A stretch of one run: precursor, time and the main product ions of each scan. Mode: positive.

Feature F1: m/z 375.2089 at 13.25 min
over 70%: 83.048	95.049. 30 to 70%: 191.143	201.129	315.195. 10 to 30%: 67.054	95.086	113.096	119.083	133.101	173.132	175.148	193.165	297.182. up to 10%: 107.085	149.097	161.095	177.126	202.132	219.141	233.150	269.185.

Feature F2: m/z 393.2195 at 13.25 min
over 70%: 95.049	191.143	201.128	219.136	376.259. 30 to 70%: 119.085	133.101	175.150	297.174	377.258. 10 to 30%: 83.050	95.086	113.096	141.053	192.143	193.163	209.151	237.152	251.159	255.164	298.166	315.196.

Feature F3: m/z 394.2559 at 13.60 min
over 70%: 376.252. 30 to 70%: 299.207. 10 to 30%: 377.265. up to 10%: 133.102	147.081	187.110	187.140	193.117	197.149	225.161	263.178	271.196	281.191	300.207	317.211.

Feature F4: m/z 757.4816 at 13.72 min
over 70%: 319.227. 10 to 30%: 301.217	320.232. up to 10%: 133.100	159.126	169.139	170.131	283.198	289.229	302.230	319.333	321.226.

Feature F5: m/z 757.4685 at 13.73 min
over 70%: 319.226. 10 to 30%: 169.123	301.212	320.228. up to 10%: 111.075	133.102	289.211	290.234	301.282	302.214.

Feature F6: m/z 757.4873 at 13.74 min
over 70%: 319.228. 10 to 30%: 301.219	320.233. up to 10%: 169.123	170.134	231.205	289.209	315.222	375.930	627.243.

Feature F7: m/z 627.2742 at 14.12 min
over 70%: 627.284. up to 10%: 626.288	627.470.

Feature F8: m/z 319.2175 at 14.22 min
over 70%: 133.101. 10 to 30%: 81.071	91.054	93.069	105.067	111.084	121.102	131.087	134.101	145.097	147.117	159.116	161.136	199.147	273.220	301.217. up to 10%: 95.090	107.084	119.086	143.085	175.158	283.204.

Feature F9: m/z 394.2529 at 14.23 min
over 70%: 133.101. 30 to 70%: 301.216	376.257. 10 to 30%: 131.087	199.147	283.206	289.220	377.266. up to 10%: 91.053	95.085	119.083	143.085	145.099	167.126	257.186	271.206	273.214	281.189	302.215	317.210	318.207	319.231.

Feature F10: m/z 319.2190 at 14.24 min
over 70%: 133.101. 10 to 30%: 81.069	91.055	93.070	95.086	105.070	131.085	134.105	145.101	159.118	199.147	273.217	301.218. up to 10%: 107.085	109.101	135.115	143.079	151.112	161.132	171.113	189.127	283.211.

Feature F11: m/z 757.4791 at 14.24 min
over 70%: 319.226. 30 to 70%: 301.215. 10 to 30%: 133.101	302.214	320.231. up to 10%: 283.209	289.213.

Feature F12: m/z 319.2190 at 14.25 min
over 70%: 133.101. 30 to 70%: 91.054. 10 to 30%: 81.069	93.070	95.086	105.070	131.084	134.106	145.101	159.118	273.224	301.216. up to 10%: 107.085	119.085	143.083	161.133	171.114	187.148	189.129	199.148	213.163	283.210.

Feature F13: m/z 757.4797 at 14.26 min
over 70%: 301.217	319.228. 30 to 70%: 133.101. 10 to 30%: 302.222	320.230. up to 10%: 283.205.

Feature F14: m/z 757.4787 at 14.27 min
over 70%: 319.226. 30 to 70%: 133.101	301.216. 10 to 30%: 302.219	320.231. up to 10%: 283.203	289.215.

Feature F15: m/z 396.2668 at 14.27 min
over 70%: 133.101. 30 to 70%: 301.215. 10 to 30%: 105.069	134.104	283.202	289.216	302.218	319.228. up to 10%: 91.053	121.100	131.087	141.123	145.102	147.118	159.118	195.131	199.148	255.206	261.181	273.216	284.260	290.218.

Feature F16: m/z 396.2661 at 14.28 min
over 70%: 133.101. 30 to 70%: 301.215. 10 to 30%: 134.104	199.148	289.217	319.229. up to 10%: 95.087	131.084	135.115	161.132	167.105	169.128	195.140	245.151	255.209	273.216	283.209	290.218	302.222.

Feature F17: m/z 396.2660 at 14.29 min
over 70%: 133.102. 30 to 70%: 301.216. 10 to 30%: 289.214	302.221	319.226. up to 10%: 91.054	105.071	131.085	134.105	145.104	151.112	159.116	169.124	195.137	199.148	255.208	265.199	273.216	283.203	284.213	290.222.

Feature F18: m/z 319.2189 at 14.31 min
over 70%: 133.101. 30 to 70%: 91.054. 10 to 30%: 81.069	93.071	105.070	107.084	131.086	134.105	145.102	159.116	161.130	301.215. up to 10%: 95.084	119.086	135.115	143.087	171.116	177.128	185.130	199.147	273.222	283.207.

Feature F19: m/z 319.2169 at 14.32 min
over 70%: 133.101. 10 to 30%: 81.070	91.056	93.070	105.071	107.085	131.084	145.100	273.222	301.218. up to 10%: 95.085	119.087	134.104	143.084	151.111	159.119	161.128	171.115	185.132	199.151	227.180	255.207.

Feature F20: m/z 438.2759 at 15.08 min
over 70%: 301.216. 10 to 30%: 131.084	133.100	145.101	151.110	245.152	283.206	302.220. up to 10%: 95.085	107.084	123.115	159.117	161.129	169.123	171.114	185.152	199.145	207.133	227.141	255.212	265.199	284.214.

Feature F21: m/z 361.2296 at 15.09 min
over 70%: 301.218. 30 to 70%: 131.085	145.101. 10 to 30%: 81.069	93.070	95.086	133.100	143.085	159.117	185.145	187.149	199.147	207.139	223.147	245.156	283.207	302.225. up to 10%: 105.072	107.084	157.105	171.121	246.157.

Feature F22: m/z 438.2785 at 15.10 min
over 70%: 301.216. 10 to 30%: 95.085	131.085	133.100	145.101	245.153	302.222. up to 10%: 93.071	105.069	109.100	151.113	159.118	169.122	185.133	199.147	207.134	227.145	246.153	255.212	283.205	303.222.

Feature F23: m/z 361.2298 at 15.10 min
over 70%: 301.215. 30 to 70%: 131.085	145.101. 10 to 30%: 93.070	95.086	133.101	143.086	159.119	199.148	227.140	245.152	283.201	302.219. up to 10%: 81.067	105.069	107.086	119.085	123.118	151.112	185.133	213.162	223.147.

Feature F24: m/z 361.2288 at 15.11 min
over 70%: 301.216. 30 to 70%: 131.085	145.100. 10 to 30%: 95.085	105.069	107.084	133.101	151.113	159.118	199.149	245.153	302.220. up to 10%: 81.071	93.070	119.084	123.116	143.088	146.105	171.118	185.130	227.143	283.204.

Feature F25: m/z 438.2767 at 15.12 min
over 70%: 301.216. 10 to 30%: 95.086	131.086	133.101	145.101	245.153	302.219. up to 10%: 107.086	109.101	123.118	151.111	159.116	169.122	185.133	199.150	207.136	227.145	265.197	283.205.

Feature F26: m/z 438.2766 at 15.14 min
over 70%: 301.216. 10 to 30%: 131.085	133.101	145.101	245.153	302.219. up to 10%: 95.085	105.070	109.100	123.116	151.111	159.118	169.124	199.146	207.137	227.147	246.157	255.206	265.196	283.205.

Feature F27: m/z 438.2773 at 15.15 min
over 70%: 301.216. 10 to 30%: 95.086	131.085	133.100	145.101	245.154	302.219. up to 10%: 93.070	105.070	123.117	151.111	159.116	169.121	185.132	199.148	207.138	227.145	246.159	283.206.

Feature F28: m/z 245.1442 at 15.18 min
over 70%: 143.085. 10 to 30%: 69.071	131.085	144.086	157.100. up to 10%: 105.069	119.084	128.063	129.069	145.101	169.109	171.120.

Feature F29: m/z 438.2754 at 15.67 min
over 70%: 301.215. 10 to 30%: 133.099	145.102	199.155	255.218	302.222	303.217	319.238. up to 10%: 107.084	131.090	159.116	175.117	215.143	233.217	243.180	245.148	259.171	265.196	274.251	283.208	290.198	421.420.

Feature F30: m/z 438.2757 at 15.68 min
over 70%: 301.215. 10 to 30%: 133.102	265.191	283.208	302.222	319.221. up to 10%: 93.068	95.084	107.084	131.083	145.101	147.124	159.118	185.133	187.147	197.133	199.142	229.193	233.155	284.196	320.229	378.014.

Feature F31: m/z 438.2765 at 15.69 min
over 70%: 301.216. 10 to 30%: 131.084	133.100	159.117	283.203	302.216	319.228. up to 10%: 81.071	95.084	145.099	173.134	185.128	187.144	199.150	207.135	233.153	243.176	245.154	255.211	265.203	284.211	303.219.

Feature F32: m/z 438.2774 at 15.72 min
over 70%: 301.215. 10 to 30%: 159.115	283.203	302.218	319.228. up to 10%: 81.070	95.085	119.084	131.087	133.103	145.099	187.146	199.150	215.141	227.178	233.154	243.173	245.155	255.209	265.194	273.188	284.207.

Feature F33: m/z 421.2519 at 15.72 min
over 70%: 301.215. 30 to 70%: 283.209. 10 to 30%: 119.081	131.083	133.100	159.117	171.111	199.147	227.153	255.228	265.197	302.222	319.228. up to 10%: 81.068	105.068	107.085	161.129	187.148	215.145	228.178	233.150	289.208.

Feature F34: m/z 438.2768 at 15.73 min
over 70%: 301.215. 10 to 30%: 133.101	283.204	302.220	319.224. up to 10%: 95.086	131.086	145.100	159.116	173.130	187.147	199.149	215.141	227.181	233.151	243.175	255.209	265.194	284.210	320.227.

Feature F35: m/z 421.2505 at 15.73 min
over 70%: 301.215. 30 to 70%: 159.117	302.220. 10 to 30%: 119.083	131.088	133.100	145.101	233.151	255.213	283.207	284.208	303.223	319.223. up to 10%: 95.085	185.131	187.149	188.152	199.154	207.127	213.161	227.173	243.168.

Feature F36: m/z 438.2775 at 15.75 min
over 70%: 301.216. 10 to 30%: 159.117	283.204	302.219	319.226. up to 10%: 95.086	131.084	133.101	145.102	187.148	199.148	207.138	213.162	215.142	227.182	233.156	243.174	245.151	255.210	265.197	284.204	320.227.

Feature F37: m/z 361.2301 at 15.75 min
over 70%: 159.116	301.215. 30 to 70%: 131.084	133.101	145.100	199.147	243.174	302.220. 10 to 30%: 81.070	93.069	95.085	105.069	107.084	119.085	157.102	171.114	173.134	185.130	187.147	227.184	255.212	283.207.

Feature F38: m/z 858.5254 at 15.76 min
over 70%: 438.283. 30 to 70%: 361.239. 10 to 30%: 301.219	362.241	421.254	439.289. up to 10%: 302.222	421.309	422.263	440.289.

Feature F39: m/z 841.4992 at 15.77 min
over 70%: 301.218. 30 to 70%: 361.235. 10 to 30%: 302.217	319.226	362.237. up to 10%: 213.120	233.142	283.202	303.229	344.275	363.231	421.257	421.440	422.303.

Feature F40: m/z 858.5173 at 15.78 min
over 70%: 438.282. 30 to 70%: 361.237. 10 to 30%: 301.216	421.258	439.291. up to 10%: 362.247	363.252	422.258	440.280.

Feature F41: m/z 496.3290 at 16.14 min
over 70%: 104.107	184.073. 10 to 30%: 86.097	105.110. up to 10%: 81.075	185.074	313.195.

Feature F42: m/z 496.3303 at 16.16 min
over 70%: 184.073. 30 to 70%: 104.107. up to 10%: 86.097	105.107	185.074	313.283.

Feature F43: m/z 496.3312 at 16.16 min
over 70%: 184.073. 30 to 70%: 104.107. 10 to 30%: 478.332. up to 10%: 86.097	105.107	185.076	313.264.

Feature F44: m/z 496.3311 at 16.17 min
over 70%: 104.106	184.074. 10 to 30%: 86.098	478.323. up to 10%: 95.101	105.109	185.074	313.273.

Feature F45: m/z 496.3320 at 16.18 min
over 70%: 104.106	184.072. 10 to 30%: 86.096	478.326. up to 10%: 185.071	258.163.

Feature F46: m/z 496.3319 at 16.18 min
over 70%: 104.107	184.073. up to 10%: 86.095	105.110	185.072	186.082	258.109	314.282	315.268	398.126	478.319	479.454.

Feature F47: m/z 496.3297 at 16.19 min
over 70%: 104.106	184.072. 30 to 70%: 496.334. 10 to 30%: 478.321. up to 10%: 86.092	105.109	185.086	217.133	258.119	313.264.

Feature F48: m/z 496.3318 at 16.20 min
over 70%: 104.108	184.073. 30 to 70%: 496.338. 10 to 30%: 185.073. up to 10%: 105.111	143.070	173.971	201.065	245.170	258.112	478.338	479.331.

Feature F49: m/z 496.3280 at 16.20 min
over 70%: 104.106	184.073. 10 to 30%: 86.095. up to 10%: 87.103	105.109	185.076	258.111.

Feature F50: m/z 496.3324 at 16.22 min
over 70%: 184.073. 30 to 70%: 104.107	496.337. 10 to 30%: 478.317. up to 10%: 86.096	105.109	185.088	258.108	479.355.

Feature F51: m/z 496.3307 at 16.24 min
over 70%: 104.106	184.073. up to 10%: 86.095	105.110	185.079	258.105	258.156	263.293	313.272	313.321	478.322.

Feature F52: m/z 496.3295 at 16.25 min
over 70%: 104.107	184.072. up to 10%: 86.100	185.075	258.105	313.294	314.281	478.338.

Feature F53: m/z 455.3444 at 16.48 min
over 70%: 245.192. 30 to 70%: 109.102	177.124	189.164	231.175	437.334. 10 to 30%: 95.085	107.084	119.083	121.102	137.132	147.117	149.130	159.118	161.132	175.151	187.144	203.144	203.176	205.153	227.175	246.199.

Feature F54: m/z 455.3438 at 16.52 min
over 70%: 245.190. 30 to 70%: 109.101	177.128	437.342. 10 to 30%: 95.085	107.084	119.086	121.101	123.116	133.099	135.114	147.115	149.133	175.146	187.147	189.162	205.158	207.172	227.184	231.173	246.193	438.349.

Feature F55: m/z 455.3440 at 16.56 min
over 70%: 245.188. 30 to 70%: 95.084	231.173. 10 to 30%: 107.085	109.100	121.100	133.099	147.116	149.134	159.115	173.129	177.129	187.151	189.161	203.176	205.159	207.173	227.176	246.190	437.338	438.337	455.349.

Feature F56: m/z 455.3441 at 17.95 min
over 70%: 245.190. 30 to 70%: 95.085	109.100	121.100	177.126. 10 to 30%: 107.085	123.116	135.114	137.132	149.133	159.113	175.149	189.167	203.175	205.161	207.169	217.187	227.178	231.175	246.194	395.325	437.341.

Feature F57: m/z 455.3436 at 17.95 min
over 70%: 245.188. 30 to 70%: 95.084	121.100	246.191	437.339. 10 to 30%: 109.100	119.083	123.116	133.100	137.135	163.145	175.147	177.127	189.169	191.140	203.172	205.153	207.170	227.180	231.172	395.328	419.328.

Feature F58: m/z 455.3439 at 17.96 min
over 70%: 245.190. 30 to 70%: 437.341. 10 to 30%: 83.082	95.087	107.087	109.100	121.098	123.118	133.100	135.119	137.130	147.120	149.130	161.132	175.152	177.124	189.163	205.160	227.179	246.189	273.217	419.329.

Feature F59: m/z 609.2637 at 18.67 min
over 70%: 609.267. up to 10%: 271.115	600.735.

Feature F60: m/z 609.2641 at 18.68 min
over 70%: 609.271.

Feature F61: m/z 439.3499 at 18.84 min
over 70%: 99.080	109.100	159.117	175.149	205.158	217.160	439.356. 30 to 70%: 95.086	107.086	121.101	123.115	133.101	135.115	149.130	161.131	163.148	177.162	189.162	201.162	215.179	233.193	381.316.

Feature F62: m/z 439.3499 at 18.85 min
over 70%: 99.081	205.157	217.160. 30 to 70%: 95.085	107.085	109.100	121.100	135.115	149.133	159.116	161.132	175.149	187.147	189.161	215.179	381.314. 10 to 30%: 119.085	123.116	163.149	173.131	233.191	421.345.

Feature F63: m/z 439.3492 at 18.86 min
over 70%: 99.080	205.158	217.159. 30 to 70%: 95.086	107.086	109.102	121.102	123.117	135.118	159.116	161.132	163.151	175.148	189.163	191.179	215.178	233.186	381.312	421.348	439.354. 10 to 30%: 147.118	201.164.

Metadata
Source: Eremophila hughesii
MS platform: micrOTOF-Q II
Preparation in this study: Leaf material extracted (weight normalised), 50% acetonitrile extract, LC-MS/MS on micrOTOF-Q II, used for feature-based molecular networking.
Study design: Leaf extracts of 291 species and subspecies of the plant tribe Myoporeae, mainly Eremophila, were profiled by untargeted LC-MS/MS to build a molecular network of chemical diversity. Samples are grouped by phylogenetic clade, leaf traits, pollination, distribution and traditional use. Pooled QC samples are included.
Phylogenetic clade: h12
Material: leaf extract
Setting: eremean
Study: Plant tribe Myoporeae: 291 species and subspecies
